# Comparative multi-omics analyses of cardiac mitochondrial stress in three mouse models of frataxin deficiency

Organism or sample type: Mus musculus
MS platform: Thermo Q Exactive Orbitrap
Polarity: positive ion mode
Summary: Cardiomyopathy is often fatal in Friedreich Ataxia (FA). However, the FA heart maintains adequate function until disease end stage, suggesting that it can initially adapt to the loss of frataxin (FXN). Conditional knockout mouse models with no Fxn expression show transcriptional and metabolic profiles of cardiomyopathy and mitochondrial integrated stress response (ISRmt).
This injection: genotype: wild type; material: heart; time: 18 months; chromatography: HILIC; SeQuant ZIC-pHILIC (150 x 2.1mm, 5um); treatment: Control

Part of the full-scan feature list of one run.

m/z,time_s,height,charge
491.157,675,3.5e5,1
456.200,675,1.7e5,1
357.122,675,8.3e4,-
156.042,675,6.3e4,-
195.122,675,6.3e4,-
287.036,675,4.5e4,-
182.058,675,4.1e4,-
359.155,675,3.4e4,-
144.102,675,3.2e4,-
365.105,675,3.0e4,-
755.100,675,2.9e4,-
106.086,675,2.9e4,-
193.143,675,2.8e4,-
126.091,675,2.7e4,-
157.097,675,2.5e4,-
513.139,676,1.0e5,-
291.702,676,7.8e4,-
134.081,676,5.9e4,-
284.099,676,5.5e4,-
232.129,676,5.2e4,-
159.100,676,4.2e4,-
94.052,676,3.5e4,-
163.116,676,3.5e4,-
191.164,676,3.4e4,-
312.091,676,3.2e4,-
171.138,676,2.7e4,-
270.100,677,3.7e5,-
425.044,677,3.2e5,-
677.136,677,2.2e5,1
262.151,677,1.1e5,-
246.110,677,9.6e4,-
290.080,677,7.4e4,-
962.236,677,6.6e4,1
366.143,677,6.6e4,-
270.148,677,6.5e4,-
219.108,677,6.0e4,-
120.102,677,5.3e4,-
160.097,677,3.4e4,-
501.168,677,3.2e4,-
112.076,677,3.0e4,-
159.113,677,2.9e4,-
304.059,677,2.9e4,-
251.185,677,2.8e4,-
87.055,677,2.7e4,-
113.090,677,2.6e4,-
84.044,679,3.9e5,-
77.021,679,1.1e5,-
633.191,679,5.6e4,-
177.088,679,4.9e4,-
225.072,679,4.7e4,-
132.081,679,3.6e4,-
145.097,679,3.3e4,-
274.212,679,3.1e4,-
233.059,680,3.0e5,1
290.087,680,1.5e5,-
162.022,680,1.4e5,-
76.021,680,1.3e5,-
291.064,680,1.1e5,-
245.059,680,8.6e4,-
304.175,680,5.5e4,-
984.217,680,5.5e4,-
128.082,680,5.0e4,-
76.020,680,4.9e4,-
307.078,680,3.8e4,-
152.082,680,3.6e4,-
922.257,680,3.4e4,-
92.070,680,3.1e4,-
173.092,680,3.0e4,-
154.050,680,2.9e4,-
308.109,681,3.9e5,-
137.059,681,1.5e5,-
177.033,681,9.9e4,-
308.120,681,6.3e4,-
146.081,681,5.8e4,-
142.032,681,5.7e4,-
181.028,681,5.6e4,-
111.092,681,5.1e4,-
303.177,681,3.9e4,-
96.064,681,3.0e4,-
405.197,681,2.9e4,-
163.075,681,2.4e4,-
172.071,682,3.1e5,-
308.105,682,2.2e5,-
323.101,682,1.2e5,-
340.080,682,9.7e4,-
110.071,682,8.1e4,-
283.041,682,5.2e4,-
167.081,682,4.4e4,-
339.096,682,3.9e4,-
124.076,682,3.8e4,-
684.202,682,3.7e4,-
227.114,682,3.3e4,-
245.074,682,3.1e4,-
131.118,682,3.1e4,-
168.077,682,2.6e4,-
306.075,683,3.1e5,-
132.102,683,2.5e5,-
659.137,683,9.5e4,-
185.165,683,8.3e4,-
125.107,683,8.3e4,-
